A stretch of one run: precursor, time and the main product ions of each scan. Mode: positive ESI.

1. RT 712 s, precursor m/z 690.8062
[
131.0803	41
167.1911	38
255.7117	38
267.1982	43
273.2003	38
307.2123	59
310.2246	38
315.8820	42
322.2169	39
325.2299	38
330.9036	43
331.2329	41
335.7365	41
342.2250	40
355.9023	38
388.2688	45
389.7763	41
433.3653	39
438.2979	39
446.3135	40
494.3501	38
562.3861	33
621.4361	38
684.8217	39
685.1542	53
687.2247	35
687.4816	59
687.8087	100
688.4429	39
688.4958	41
688.5681	52
]

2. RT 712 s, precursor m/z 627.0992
[
175.1397	87
194.1014	58
195.1641	62
233.1821	99
248.1797	54
267.1965	61
273.1943	63
283.8512	56
286.2588	54
291.2380	64
306.2162	61
331.2347	81
351.2450	92
360.7664	58
363.9314	64
389.2639	99
389.3092	95
409.3181	65
427.9832	61
445.9633	56
466.8195	55
563.4055	54
580.0588	69
604.0998	65
621.0182	70
621.4651	100
621.8087	70
624.6232	70
624.6690	97
]

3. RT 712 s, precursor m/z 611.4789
[
134.0803	100
253.1674	81
311.3092	66
355.0834	56
557.1349	87
575.0784	81
608.6937	96
609.3379	63
609.9283	77
]

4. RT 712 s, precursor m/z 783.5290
[
115.0807	99
129.9942	68
233.1819	76
289.1735	68
330.1985	79
330.8891	74
351.2016	70
413.1456	77
467.3212	58
505.3551	71
677.4732	82
723.5528	94
730.0190	69
755.5227	58
778.2673	90
779.2559	92
779.5605	50
779.8876	79
780.5361	58
781.1813	100
781.5678	100
781.9232	67
]

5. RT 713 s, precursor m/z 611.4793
[
157.1270	73
224.1868	78
331.7749	77
394.2680	76
608.5721	48
609.5077	100
]

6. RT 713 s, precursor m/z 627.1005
[
117.0971	52
244.1659	64
305.8811	67
342.2346	50
351.2330	56
383.9698	65
441.6546	68
447.3145	52
448.3169	61
467.3241	84
563.4026	90
583.9036	72
607.4138	51
621.4471	84
621.7874	100
624.1006	57
625.4528	75
]

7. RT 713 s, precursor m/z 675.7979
[
109.1090	59
167.1108	54
172.1191	63
175.1452	42
197.9882	57
273.2012	59
313.2139	43
316.2355	55
331.2278	45
419.3727	63
424.2885	45
431.9738	56
467.3148	49
482.3347	60
496.3580	55
511.4046	38
540.3858	49
563.3978	49
668.8073	63
669.8279	62
669.9523	48
670.5090	50
672.4858	46
672.5775	38
672.8057	100
673.0273	77
673.4626	65
673.5188	63
673.6404	63
]

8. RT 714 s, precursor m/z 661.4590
[
151.0878	17
179.0779	31
207.0757	53
225.0890	100
233.1742	16
304.1384	18
351.2744	16
359.2133	20
377.2141	28
378.2078	28
383.1857	19
437.2355	30
438.2379	29
447.3108	18
466.3772	22
489.3490	54
495.2983	27
526.3777	27
549.3684	66
551.3621	16
563.4062	23
591.7821	25
601.4806	34
603.4688	17
607.4234	42
628.7932	24
629.1288	20
657.8185	28
658.5380	79
659.4938	20
659.5398	40
]

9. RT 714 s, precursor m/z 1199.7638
[
563.2662	77
619.3210	47
620.3198	44
620.4142	65
675.3883	61
676.3860	77
729.3246	69
730.3255	88
731.3248	77
756.5580	58
757.5770	51
842.4460	84
1194.8669	57
1195.8851	100
1196.8894	90
]

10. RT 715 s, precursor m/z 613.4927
[
219.1824	67
299.0790	47
526.4461	62
611.5085	100
]

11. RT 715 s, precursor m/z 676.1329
[
146.1297	70
157.1291	70
306.2226	69
335.2499	67
349.2807	69
374.2666	70
375.2648	48
409.2979	83
425.3458	100
535.8977	69
563.3920	83
609.4457	69
628.3408	86
631.3935	51
656.8140	76
670.5200	54
671.3593	92
672.5610	46
672.8299	66
673.1559	77
673.5248	66
674.5065	47
]

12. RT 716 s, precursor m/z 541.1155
[
149.0521	39
151.0462	66
167.0648	38
225.0474	32
239.1052	66
281.0715	40
283.0533	40
299.0702	100
301.0621	44
417.0549	67
505.1099	33
506.1188	52
507.1096	51
521.1512	30
538.1615	40
]

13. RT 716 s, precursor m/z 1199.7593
[
219.1842	89
563.2256	71
565.2534	47
675.3713	48
676.3701	58
733.4256	53
897.5134	55
900.6163	77
900.6607	84
1195.8359	100
1196.8442	69
1197.8676	89
1198.1700	64
]

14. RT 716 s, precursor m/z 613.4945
[
207.8599	47
611.3112	32
611.4994	100
]

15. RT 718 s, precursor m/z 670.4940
[
117.0944	16
186.1358	18
189.7841	12
193.1427	11
201.1446	13
248.1753	11
316.1415	14
334.1537	16
402.2794	15
427.8443	11
428.2721	20
431.3085	10
446.2850	62
447.2827	35
558.4171	100
559.4236	37
560.4305	14
662.9546	8
667.4881	11
667.5739	7
668.4857	12
668.5671	7
]

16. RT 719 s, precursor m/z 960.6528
[
118.1016	24
233.1940	22
331.1516	19
670.5471	19
956.7214	29
957.7360	29
958.2535	37
958.7306	100
]

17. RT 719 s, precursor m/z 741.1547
[
175.1511	24
367.2626	29
403.2895	23
405.2688	25
452.3419	27
457.3258	25
733.6036	34
734.5711	18
737.5659	22
738.7756	23
738.9572	27
739.0972	17
739.2278	61
739.2775	32
739.5674	100
741.1556	28
]

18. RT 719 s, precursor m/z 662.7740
[
115.0828	48
166.1026	68
186.1415	52
208.1435	54
225.0927	66
243.1808	55
244.1854	49
272.1907	56
273.2048	53
276.1443	47
294.1505	71
303.2399	53
325.2437	41
351.2524	79
373.2711	100
379.2885	42
389.2899	35
397.9669	55
403.2614	54
406.2911	50
409.2968	46
417.3125	54
451.3358	62
459.8515	54
489.3493	70
495.3023	40
519.4487	52
648.5638	53
659.8695	55
660.5032	59
660.6943	56
661.1826	44
]

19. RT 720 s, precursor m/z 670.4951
[
166.1113	5
172.1272	5
177.0996	7
215.1605	5
235.1831	4
244.1915	6
258.1858	5
273.7138	5
277.2084	4
311.3261	4
316.1473	6
334.1572	16
361.2532	8
391.2415	4
404.3031	4
415.8011	4
428.2746	14
431.3097	4
441.3415	3
446.2867	61
447.2888	11
448.2933	8
474.3463	4
496.3917	5
541.9006	4
558.3259	3
558.4208	100
558.5302	3
558.6283	3
559.4230	34
560.4304	10
561.4415	3
615.5005	3
648.1578	4
668.0120	9
668.7295	4
]

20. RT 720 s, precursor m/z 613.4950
[
175.1464	40
187.1288	41
611.3447	40
611.5261	100
]

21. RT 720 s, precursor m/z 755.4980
[
273.2205	32
288.7145	31
320.1987	27
330.9196	33
345.2285	22
360.2891	31
363.2369	26
374.2666	26
403.7754	32
490.3395	45
570.9009	30
645.4874	28
695.5186	33
705.2719	39
710.4388	43
711.4379	91
712.4401	99
723.5470	24
737.5411	43
738.5565	32
744.7692	40
751.5530	51
752.9060	29
753.5033	28
753.5568	40
753.5985	55
753.9122	100
755.4952	28
]

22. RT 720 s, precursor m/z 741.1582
[
151.0946	34
233.1901	49
236.1623	38
243.9616	28
273.7171	37
339.2897	53
374.7659	45
381.7751	41
393.2975	38
394.2605	41
409.3045	31
432.3056	28
446.3077	38
453.8378	29
470.6910	41
482.3416	28
493.3380	31
496.3715	35
511.3889	30
575.4709	73
576.4828	29
670.5546	33
683.5276	44
711.5465	29
736.1856	38
737.5611	45
738.2852	41
738.5784	100
738.9280	66
739.2330	59
739.5803	66
]

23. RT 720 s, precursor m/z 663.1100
[
117.1102	34
204.1545	44
237.2302	35
272.7112	38
286.8857	38
294.1519	45
311.9025	39
363.9328	38
389.2852	34
391.7489	33
406.2836	29
431.3262	38
440.3320	38
467.3469	30
489.3760	29
494.3582	29
505.3831	36
518.4161	42
642.7296	33
648.5786	34
649.5778	28
655.8456	30
659.5616	33
660.5522	26
660.8384	31
661.1746	65
661.5102	100
]

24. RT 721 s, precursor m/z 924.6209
[
101.0682	45
145.0922	34
217.1585	37
233.1917	64
266.1981	38
275.2056	31
311.1127	36
375.2103	30
379.3213	31
471.3194	25
575.4589	25
671.5587	42
738.5718	24
850.2952	37
853.6566	23
869.6940	39
915.7507	39
920.7629	33
921.6569	52
921.7280	100
922.0151	23
922.0717	34
922.6970	51
922.8403	26
923.0927	25
]

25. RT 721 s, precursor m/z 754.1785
[
157.1200	26
179.1302	27
262.7147	25
316.2308	24
320.1642	50
322.1327	24
355.9194	28
447.3546	26
461.3228	32
482.3611	28
576.4758	45
577.4873	30
655.3540	22
665.4782	22
676.1638	24
693.0293	32
707.4021	26
709.4406	90
710.4353	45
711.4326	100
711.5139	28
712.4344	68
748.5930	49
750.5515	35
751.5555	29
751.9720	23
752.5477	32
752.6059	31
]

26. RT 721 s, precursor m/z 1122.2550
[
157.1342	3
206.1611	5
259.1990	4
263.1098	3
475.3627	4
575.4733	100
576.4786	21
577.4876	6
1119.8765	8
1120.3894	4
]

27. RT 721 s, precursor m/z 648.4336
[
137.1190	43
175.1513	58
204.1538	58
230.1428	37
276.1606	61
294.1562	81
313.2485	52
322.2248	43
325.2558	55
359.2696	45
364.2878	41
389.2832	52
409.7874	48
437.3237	48
441.6633	53
485.0764	43
576.4587	31
619.4534	39
621.4651	32
623.4874	39
645.5076	33
645.5509	100
645.6279	34
646.4931	40
646.8411	44
]

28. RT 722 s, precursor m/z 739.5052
[
161.1233	18
186.2370	22
301.2219	23
308.1823	18
350.2679	22
351.2475	18
374.2454	23
377.2386	20
439.3216	24
459.7084	23
463.3307	16
464.3469	22
490.8582	23
504.3630	36
505.3839	31
548.9002	23
575.4691	100
576.4786	49
707.5149	17
723.5482	16
725.4869	18
733.5797	22
735.5226	22
736.1941	44
736.4938	19
736.5640	20
736.6726	24
737.5709	27
737.6915	17
737.9333	26
]

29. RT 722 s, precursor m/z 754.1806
[
115.0997	28
144.0874	29
273.2198	29
344.9283	31
360.9227	30
368.2558	36
395.2949	27
405.8513	27
410.3093	31
438.8340	27
467.8593	31
469.7109	31
496.3785	25
505.3924	26
512.3810	29
541.3875	27
546.9116	30
621.4623	25
645.8416	27
701.2565	28
708.5223	45
709.4340	97
710.4400	100
711.4396	48
712.4352	42
750.4067	28
750.5453	63
750.8791	33
751.5698	42
752.5559	31
]

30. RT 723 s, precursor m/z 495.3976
[
450.4347	95
493.2281	75
493.3693	100
]

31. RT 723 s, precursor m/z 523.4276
[
520.4359	100
]

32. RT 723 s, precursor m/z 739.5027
[
159.1574	59
166.1400	38
276.1967	44
291.2350	36
313.2171	38
409.2840	38
415.7918	40
438.8336	35
444.3211	36
489.3455	30
491.3409	48
518.3853	44
563.4100	49
575.4698	55
585.3881	36
605.5578	44
624.4578	39
660.9694	36
720.3217	36
725.4981	37
735.5265	36
735.8708	31
735.9286	36
736.1687	35
737.0075	43
737.0507	35
737.5549	100
737.9100	36
739.5007	37
]

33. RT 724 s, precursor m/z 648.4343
[
157.1316	34
186.1429	29
202.1433	29
248.1931	30
267.1942	42
273.2073	49
293.2299	30
305.8969	28
331.7592	30
337.1251	53
360.2620	29
371.2670	28
409.2913	30
438.3183	32
447.3235	63
467.8375	29
509.3883	40
553.4139	30
560.4166	35
608.4650	100
609.4673	34
630.0370	28
643.2601	38
645.4750	36
645.5354	43
645.8099	30
646.4984	51
]

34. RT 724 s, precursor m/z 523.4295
[
522.2703	2
522.6317	2
523.2810	3
523.4691	100
523.6242	3
]

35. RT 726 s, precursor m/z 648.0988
[
175.1437	26
215.1476	18
267.1840	21
287.2088	18
291.2304	29
305.8851	41
325.2417	19
337.9193	20
380.2509	21
409.7895	18
447.3115	33
467.3373	23
496.8594	16
505.3503	25
563.4195	18
608.4475	100
609.4585	26
610.4549	29
621.4215	21
640.8038	18
641.4673	19
643.5043	22
645.5154	22
646.4787	28
]

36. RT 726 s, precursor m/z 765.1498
[
144.0872	48
207.0365	36
223.0732	100
225.0535	49
227.2056	54
267.0108	38
273.1776	45
273.6972	38
282.0616	43
285.0186	62
301.0783	64
316.8780	38
335.2377	48
342.0470	38
355.0887	47
356.0874	59
357.0948	67
358.0934	70
371.1139	43
372.1222	59
373.1168	58
375.1124	31
407.2449	51
430.1079	46
476.8642	43
576.4152	45
727.1960	43
737.5297	33
741.1846	33
742.1931	46
762.2313	76
762.5388	75
763.0483	73
763.4181	43
763.5531	58
]

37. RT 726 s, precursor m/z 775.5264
[
184.0860	91
266.0922	61
267.0910	54
316.2369	72
410.2687	81
551.3040	71
605.4337	68
607.3760	56
663.4346	70
691.4184	82
691.5421	100
772.5361	72
773.5762	66
773.9796	77
]

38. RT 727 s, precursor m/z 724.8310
[
176.1503	27
179.0766	26
267.8503	26
286.2036	24
318.2434	31
332.8366	28
349.7768	27
372.2438	23
381.2525	22
417.2573	27
438.3031	38
439.3021	31
461.7995	29
583.4009	34
657.5303	43
663.4813	43
667.4527	27
670.9883	27
685.4553	82
686.4831	24
695.4911	37
718.2384	27
720.1906	44
720.8420	26
721.1783	28
721.5011	38
721.5663	100
721.6186	38
722.5044	31
722.5866	39
722.9001	24
722.9973	27
]

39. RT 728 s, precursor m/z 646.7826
[
117.0973	42
186.1365	53
215.1675	62
244.1856	92
248.1654	51
362.2736	58
363.9263	54
364.2742	64
371.2528	50
389.2730	61
409.2863	100
422.9889	54
458.3220	52
496.3670	67
525.6914	53
531.2281	60
545.4034	78
597.7653	59
608.4492	38
621.4418	87
639.1631	56
641.4704	50
642.0029	39
643.4665	87
643.5236	75
]

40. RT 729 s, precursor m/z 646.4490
[
228.8356	51
248.1889	87
280.1844	51
287.2032	49
302.2469	100
305.9044	45
306.2241	55
325.2457	66
365.2628	53
380.2823	44
380.7796	50
387.2599	48
400.2978	49
401.2932	50
409.3195	45
447.3413	68
457.3958	65
487.3622	49
496.3737	63
505.3719	59
525.8812	57
621.8242	50
640.8653	61
641.8533	52
642.8187	49
644.5103	50
]

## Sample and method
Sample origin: Tunicata
Mass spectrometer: Bruker Maxis qTOF
Preparation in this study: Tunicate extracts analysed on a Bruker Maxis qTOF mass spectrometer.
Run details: setting: South Africa marine collection; method: Bruker Maxis qTOF; material: tunicate extract
Dataset: South African Tunicate Collection
MassIVE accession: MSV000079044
